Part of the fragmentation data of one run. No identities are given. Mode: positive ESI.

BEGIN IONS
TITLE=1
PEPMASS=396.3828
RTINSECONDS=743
123.1116 12
156.1332 63
158.1488 999
159.1521 92
228.2285 15
238.2496 10
239.2338 10
256.2607 345
257.2641 61
396.3832 288
END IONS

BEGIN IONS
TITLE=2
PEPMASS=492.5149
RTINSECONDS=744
225.2178 27
239.2335 48
242.2448 28
242.2808 42
254.2813 732
255.2847 140
256.2607 74
256.2882 14
257.2643 15
268.2975 387
269.3009 78
318.7906 22
478.4991 25
492.5150 999
END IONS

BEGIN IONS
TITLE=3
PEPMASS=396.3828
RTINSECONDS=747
123.1111 14
156.1334 75
158.1489 999
158.1851 10
159.1522 91
228.2290 15
238.2492 10
239.2332 10
256.2608 414
257.2641 75
311.2926 16
393.2089 15
396.3836 299
END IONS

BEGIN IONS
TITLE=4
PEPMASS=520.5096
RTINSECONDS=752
168.1698 60
266.2821 141
268.2975 885
269.3008 157
280.2613 180
282.2769 999
283.2804 199
284.2923 207
347.1761 72
410.3985 55
504.5151 313
505.5186 111
517.3724 128
520.5104 175
END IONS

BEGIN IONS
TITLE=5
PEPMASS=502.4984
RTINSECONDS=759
239.2337 81
256.2607 95
264.2661 81
265.2694 15
266.2818 282
267.2851 51
268.2973 999
269.3008 96
366.3721 16
380.3883 19
394.4040 21
408.4197 21
422.4354 19
502.4993 21
END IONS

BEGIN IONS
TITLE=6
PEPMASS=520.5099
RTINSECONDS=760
170.1491 102
266.2816 96
268.2975 310
282.2771 999
283.2803 197
284.2923 143
291.1122 157
347.1760 665
348.1794 149
396.3834 98
403.2393 153
410.3990 94
504.5151 97
520.5106 115
END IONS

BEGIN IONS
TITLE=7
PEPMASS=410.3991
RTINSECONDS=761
128.1385 13
156.1332 142
157.1363 14
158.1490 16
170.1491 32
172.1648 999
173.1682 106
174.1442 90
175.1468 11
239.2339 13
256.2607 53
366.3717 33
394.3686 12
410.3999 145
END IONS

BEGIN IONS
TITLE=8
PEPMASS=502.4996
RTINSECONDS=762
239.2337 83
256.2607 95
264.2662 86
265.2696 16
266.2819 289
267.2853 54
268.2974 999
269.3010 97
347.1761 17
380.3882 22
394.4040 23
408.4199 22
422.4358 19
502.4993 22
END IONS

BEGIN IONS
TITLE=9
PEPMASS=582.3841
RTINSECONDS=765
122.0911 233
124.0815 999
133.0805 97
177.1071 111
347.1761 225
403.2391 85
474.3141 293
530.3771 138
534.5634 74
579.3525 419
579.4966 84
579.5699 63
580.3564 166
580.5815 135
END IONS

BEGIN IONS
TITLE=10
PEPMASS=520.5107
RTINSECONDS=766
170.1492 108
266.2818 225
268.2977 250
282.2771 999
283.2803 194
284.2923 278
291.1126 158
347.1761 746
348.1797 167
396.3834 104
403.2395 161
504.5152 149
517.3719 140
520.5099 106
END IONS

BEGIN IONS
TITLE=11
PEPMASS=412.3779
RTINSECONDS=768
128.1378 123
156.1331 822
157.1372 70
158.1485 80
172.1647 999
173.1675 121
174.1439 583
175.1476 63
239.2334 74
256.2612 192
366.3718 238
394.3678 103
410.3998 115
410.4353 164
END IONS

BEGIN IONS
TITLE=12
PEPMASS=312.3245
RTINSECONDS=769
121.0963 61
135.1110 69
147.1117 57
149.0905 56
155.1010 51
165.1218 51
169.1173 49
179.1381 49
247.2025 183
255.2294 107
256.2611 65
270.2766 250
271.2804 45
312.3241 999
END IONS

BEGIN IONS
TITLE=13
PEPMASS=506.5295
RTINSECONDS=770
239.2336 70
256.2607 84
257.2640 15
264.2660 33
266.2818 229
267.2853 48
268.2973 888
269.3009 174
270.3052 15
394.4038 17
408.4199 17
422.4358 16
504.5149 87
506.5305 999
END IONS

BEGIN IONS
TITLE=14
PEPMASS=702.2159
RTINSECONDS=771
223.0598 325
266.9964 160
281.0490 295
282.0500 75
285.0070 81
299.0599 104
341.0165 396
342.0170 108
355.0691 999
356.0694 370
357.0677 178
359.0279 164
371.1005 134
429.0892 154
END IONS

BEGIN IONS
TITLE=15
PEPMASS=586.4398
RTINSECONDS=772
124.0813 134
133.0796 129
177.1073 113
318.2390 57
371.2270 53
418.2517 133
474.3138 999
475.3175 300
476.3199 50
530.3774 389
531.3803 128
583.4907 87
584.4988 49
586.4395 94
END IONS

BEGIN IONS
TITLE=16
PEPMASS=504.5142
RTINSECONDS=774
239.2337 89
256.2608 107
264.2661 102
265.2696 21
266.2818 399
267.2852 76
268.2974 999
269.3008 183
380.3879 24
394.4039 26
408.4198 23
422.4359 21
502.4989 20
504.5151 145
END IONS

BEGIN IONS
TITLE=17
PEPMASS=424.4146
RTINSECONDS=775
170.0069 11
170.1489 13
184.1651 31
184.2015 29
186.1807 999
187.1841 122
256.2608 145
257.2636 29
341.2646 17
422.4362 13
424.4156 111
END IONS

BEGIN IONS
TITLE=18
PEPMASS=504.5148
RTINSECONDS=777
239.2335 95
256.2606 120
257.2639 22
264.2659 103
266.2815 599
267.2851 115
268.2972 999
269.3007 175
366.3720 23
380.3878 27
394.4038 30
408.4197 27
422.4353 26
504.5147 197
END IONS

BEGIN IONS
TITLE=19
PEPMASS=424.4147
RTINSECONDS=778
133.0802 35
170.0060 35
170.1493 26
184.0214 29
184.1647 83
184.2005 57
186.1807 999
187.1839 125
239.1458 25
256.2605 377
257.2637 75
341.2652 103
422.4355 28
424.4161 115
END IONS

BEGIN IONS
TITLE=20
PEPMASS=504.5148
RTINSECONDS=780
239.2335 115
256.2606 150
257.2641 25
264.2661 108
266.2816 933
267.2851 179
268.2972 999
269.3008 178
366.3721 28
380.3879 35
394.4039 37
408.4197 34
422.4354 34
504.5149 286
END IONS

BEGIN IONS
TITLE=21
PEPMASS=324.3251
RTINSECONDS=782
186.2172 77
192.8691 93
202.8595 73
215.8857 636
216.8868 64
217.8815 223
220.8652 146
230.8615 262
232.8564 100
233.8963 155
243.8813 137
245.8777 62
284.2922 194
324.3248 999
END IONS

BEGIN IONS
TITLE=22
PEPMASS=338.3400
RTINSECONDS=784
121.0958 672
123.1112 235
125.0907 254
128.1008 266
135.1109 999
139.1061 283
149.1270 769
153.1222 274
163.1438 479
177.1591 301
254.2807 199
296.3292 664
321.3139 294
338.3405 550
END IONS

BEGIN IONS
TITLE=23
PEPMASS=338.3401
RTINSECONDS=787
121.0967 590
135.1114 702
139.1062 418
149.1274 999
153.1221 480
163.1437 425
169.1177 453
177.1580 439
220.1274 672
261.2194 436
278.2465 374
296.2920 405
296.3291 849
338.3404 521
END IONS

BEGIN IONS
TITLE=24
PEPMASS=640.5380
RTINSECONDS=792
133.0805 381
177.1076 388
279.2287 146
280.2607 210
283.2613 999
284.2649 248
296.2563 197
311.2927 912
312.2961 245
318.2376 149
561.3987 511
637.3998 179
637.5412 191
638.6114 483
END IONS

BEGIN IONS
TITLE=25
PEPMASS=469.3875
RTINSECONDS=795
133.0802 31
177.1073 14
214.1759 29
227.1978 29
268.2243 45
270.2405 219
271.2436 54
283.1734 15
288.2509 13
466.4991 87
466.5332 22
467.3713 81
467.5023 28
469.3873 999
END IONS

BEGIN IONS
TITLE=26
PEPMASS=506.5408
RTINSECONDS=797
239.2336 101
256.2607 138
257.2639 25
264.2662 43
266.2818 724
267.2852 151
268.2974 999
269.3008 194
366.3723 22
380.3879 27
394.4039 29
408.4197 30
422.4357 28
504.5149 218
END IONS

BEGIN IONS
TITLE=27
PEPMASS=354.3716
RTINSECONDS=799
149.0898 45
155.9914 33
170.0070 35
194.1105 32
236.1225 61
256.2611 440
257.1864 45
257.2631 67
275.1989 57
293.2089 55
312.3246 88
352.2460 51
352.3567 39
354.3723 999
END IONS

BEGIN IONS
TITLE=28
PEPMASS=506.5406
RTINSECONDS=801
239.2337 111
256.2609 143
257.2643 23
264.2660 47
265.2696 22
266.2818 708
267.2853 145
268.2975 999
269.3009 206
380.3884 26
394.4041 28
408.4202 30
422.4356 28
504.5152 227
END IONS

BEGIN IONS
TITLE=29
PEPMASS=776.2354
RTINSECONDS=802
223.0599 231
266.9966 110
281.0490 295
282.0492 82
299.0597 133
341.0168 308
342.0173 97
355.0690 999
356.0695 335
357.0672 211
359.0275 121
371.1003 207
429.0890 205
430.0893 96
END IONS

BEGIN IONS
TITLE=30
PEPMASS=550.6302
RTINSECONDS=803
239.2332 28
256.2609 13
266.2814 13
268.2974 343
269.3008 64
280.2614 24
506.5308 999
507.5343 351
508.5375 60
546.4074 11
547.3653 31
548.3666 11
550.6300 510
END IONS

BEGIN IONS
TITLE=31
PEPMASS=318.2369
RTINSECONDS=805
133.9243 256
155.9903 505
158.0050 301
170.0059 288
198.0127 277
198.0398 263
212.0543 260
213.0630 316
226.0710 287
255.1523 259
255.2293 584
256.2318 278
315.1770 999
318.2372 691
END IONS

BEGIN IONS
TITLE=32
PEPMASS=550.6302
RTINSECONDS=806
239.2334 23
256.2616 17
268.2976 382
269.3008 66
506.5306 999
507.5339 385
508.5374 60
547.3649 38
547.4086 11
548.3653 15
550.6301 527
END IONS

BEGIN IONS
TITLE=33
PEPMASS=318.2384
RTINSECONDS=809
155.9913 289
158.0070 229
183.9969 343
184.0219 226
185.9918 277
187.0211 196
198.0381 279
199.0462 203
200.0538 280
201.0392 205
212.0544 339
255.2290 999
315.1763 686
318.2393 782
END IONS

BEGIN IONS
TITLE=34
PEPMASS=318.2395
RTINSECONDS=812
155.9908 305
158.0059 259
170.0069 378
184.0223 296
198.0128 323
198.0375 307
212.0529 488
219.1696 249
226.0445 375
241.0946 289
255.2284 999
315.1763 577
316.1794 254
318.2391 948
END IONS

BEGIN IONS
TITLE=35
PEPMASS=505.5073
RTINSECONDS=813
264.2665 76
266.2820 999
267.2854 188
268.2967 77
502.3815 62
502.4995 189
503.3372 83
503.5028 89
END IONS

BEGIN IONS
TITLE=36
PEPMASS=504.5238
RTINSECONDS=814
239.2339 78
256.2609 116
257.2641 19
264.2664 21
266.2821 999
267.2856 194
268.2976 400
269.3011 78
366.3722 21
380.3883 27
394.4044 29
408.4205 29
422.4359 30
501.3778 36
END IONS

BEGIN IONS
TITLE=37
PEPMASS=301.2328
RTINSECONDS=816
158.0061 62
212.0317 62
212.0540 86
212.2332 999
213.2376 96
226.0470 65
226.0691 80
256.2604 270
257.2645 118
298.2331 70
298.3080 268
298.3445 141
299.1443 97
299.1807 205
END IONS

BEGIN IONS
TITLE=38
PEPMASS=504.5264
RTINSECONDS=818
239.2338 91
256.2609 121
257.2640 20
264.2661 20
266.2820 999
267.2854 203
268.2975 476
269.3010 93
366.3724 25
380.3882 30
394.4041 30
408.4199 32
422.4360 27
501.3780 48
END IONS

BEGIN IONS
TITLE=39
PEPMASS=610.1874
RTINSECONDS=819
221.0811 303
266.9971 225
281.0497 270
299.0602 108
318.2388 719
319.2424 106
355.0688 999
356.0700 318
357.0673 178
400.9851 126
415.0372 106
606.4284 246
606.5983 108
607.4265 106
END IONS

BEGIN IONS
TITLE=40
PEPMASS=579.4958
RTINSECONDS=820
133.0811 23
177.1073 34
185.1488 19
195.1177 20
283.2599 22
284.2638 28
296.2542 21
371.2253 21
575.4153 362
576.4181 288
576.5499 37
577.3731 297
577.4193 87
579.4973 999
END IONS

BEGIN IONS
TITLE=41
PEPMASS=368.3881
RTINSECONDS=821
176.1385 10
200.1966 7
214.2125 8
256.2608 336
257.2642 60
280.1510 9
283.2607 39
284.2628 6
320.2242 7
320.2545 63
321.2580 10
324.3242 70
325.3294 16
368.3879 999
END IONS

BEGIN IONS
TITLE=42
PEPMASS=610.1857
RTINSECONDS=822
147.0603 107
221.0808 452
239.0915 93
266.9969 266
281.0492 318
285.0078 119
299.0603 110
318.2388 459
355.0688 999
356.0694 338
357.0673 225
400.9844 129
415.0366 95
606.4257 114
END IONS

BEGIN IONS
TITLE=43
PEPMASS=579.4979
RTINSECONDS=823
122.0914 17
133.0799 21
177.1077 14
282.2762 15
284.2641 23
371.2269 15
575.4149 243
576.4179 206
576.5507 26
577.3734 175
577.4203 54
577.4837 13
577.5536 13
579.4976 999
END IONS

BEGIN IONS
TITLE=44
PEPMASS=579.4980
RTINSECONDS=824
177.1071 27
199.1660 12
284.2643 17
371.2273 23
534.5632 13
575.3740 22
575.4146 280
576.4185 189
576.5098 13
576.5533 29
577.3734 207
577.4174 59
577.5549 12
579.4983 999
END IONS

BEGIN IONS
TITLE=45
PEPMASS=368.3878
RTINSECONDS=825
158.0057 22
194.1107 27
244.1541 43
256.2605 314
257.2649 67
280.1509 48
283.2611 165
320.2241 25
320.2541 178
321.2567 59
324.3246 238
325.3278 60
366.2606 25
368.3880 999
END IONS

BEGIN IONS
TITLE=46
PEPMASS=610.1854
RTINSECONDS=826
133.0807 183
221.0807 217
266.9963 86
281.0487 114
299.0589 87
318.2389 999
319.2427 121
355.0691 496
356.0690 140
400.9843 95
606.4277 305
606.5991 138
607.4009 107
608.6141 198
END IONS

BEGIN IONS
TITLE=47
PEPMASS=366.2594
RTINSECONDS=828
194.1106 96
220.1273 69
244.1532 155
256.2614 699
257.2659 173
280.1495 179
318.2394 350
319.2411 84
320.2541 999
321.2574 173
324.3244 969
325.3282 178
364.2455 152
366.2622 85
END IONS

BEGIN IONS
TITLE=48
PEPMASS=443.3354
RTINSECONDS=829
240.1491 12
336.2489 12
354.1906 12
371.2265 10
389.7087 11
398.1968 29
399.2226 12
400.1944 20
440.4113 14
441.2101 16
441.2830 20
441.3193 39
441.3550 52
443.3349 999
END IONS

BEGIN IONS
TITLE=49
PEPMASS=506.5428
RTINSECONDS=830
239.2337 108
256.2607 137
257.2645 26
266.2820 759
267.2854 153
268.2976 999
269.3009 200
366.3727 21
380.3885 28
394.4034 30
408.4200 30
422.4360 31
436.4517 20
504.5152 262
END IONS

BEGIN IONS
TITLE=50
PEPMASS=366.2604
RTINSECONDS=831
176.1384 158
194.1110 138
244.1544 226
256.2604 506
280.1503 106
318.2385 427
319.2409 106
320.2544 999
321.2582 289
322.1979 108
324.3246 841
325.3274 186
364.2441 240
366.2613 130
END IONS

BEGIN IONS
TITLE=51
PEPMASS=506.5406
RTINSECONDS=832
266.2819 94
267.2852 18
268.2973 25
503.3374 14
503.5028 10
504.5151 999
END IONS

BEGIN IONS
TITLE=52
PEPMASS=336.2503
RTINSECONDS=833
194.1102 107
206.1105 292
220.1266 999
240.2648 295
241.2686 100
272.7414 208
280.2613 190
290.7495 125
296.2909 130
333.1483 125
333.1888 107
333.3169 101
334.2344 302
336.2498 354
END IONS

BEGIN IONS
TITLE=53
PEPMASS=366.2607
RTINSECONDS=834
176.1389 149
194.1105 89
206.1107 92
220.1265 88
244.1528 131
256.2605 261
280.1494 122
318.2382 398
320.2543 999
321.2586 289
324.3245 742
325.3276 144
364.2459 118
366.2618 87
END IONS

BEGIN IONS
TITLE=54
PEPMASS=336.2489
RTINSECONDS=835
178.1537 165
206.1111 298
220.1274 999
221.1314 147
240.2657 318
273.2410 174
290.7508 115
296.3282 109
332.2132 134
333.1884 129
333.2150 123
333.3135 125
334.2349 406
336.2496 309
END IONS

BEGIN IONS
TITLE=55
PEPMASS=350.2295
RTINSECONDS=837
194.1110 879
206.1118 451
222.1063 442
234.1077 534
236.1213 999
246.1436 400
248.1227 906
304.1877 381
307.3083 427
347.1628 461
347.2011 350
347.3289 599
348.2123 345
350.2285 961
END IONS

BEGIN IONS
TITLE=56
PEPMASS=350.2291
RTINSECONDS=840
194.1106 646
206.1121 343
220.1273 315
222.1072 332
236.1224 960
248.1227 599
251.0331 461
276.1549 535
304.1862 304
307.3086 515
347.1655 325
347.2044 320
348.2112 300
350.2296 999
END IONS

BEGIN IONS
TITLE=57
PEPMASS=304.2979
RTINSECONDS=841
122.0922 36
150.1224 45
212.2337 999
213.2364 172
214.2405 19
215.0321 19
218.0725 25
220.1273 24
227.1971 24
301.1613 23
302.1931 22
302.2422 23
302.2794 31
304.2983 233
END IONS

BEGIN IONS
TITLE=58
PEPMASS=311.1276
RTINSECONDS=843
187.0254 81
205.0358 451
206.0386 35
207.0335 270
215.0314 999
216.0325 51
217.0295 359
218.0320 42
255.2294 107
268.2617 74
307.3088 40
309.1366 138
309.3241 37
311.1272 85
END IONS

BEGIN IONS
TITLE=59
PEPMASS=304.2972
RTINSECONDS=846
203.1391 26
212.2336 999
213.2362 150
214.2412 28
218.0728 35
219.1697 42
227.1953 28
240.2288 39
262.2116 28
288.2282 52
290.2084 33
301.1609 44
302.1879 46
304.2979 313
END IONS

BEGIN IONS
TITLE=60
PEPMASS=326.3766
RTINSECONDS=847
161.1279 19
215.8853 46
217.8810 21
243.8813 136
245.2234 54
245.8769 63
261.8925 29
263.2347 57
277.2140 49
280.2621 19
282.2771 66
324.2076 51
324.3247 20
326.3766 999
END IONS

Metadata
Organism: Aspergillus nidulans
Mass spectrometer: impact II
Run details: strain: FGSC A4; method: Bruker impact II; medium: EG:JM
Title: Aspergillus nidulans FGSC A4 in different media
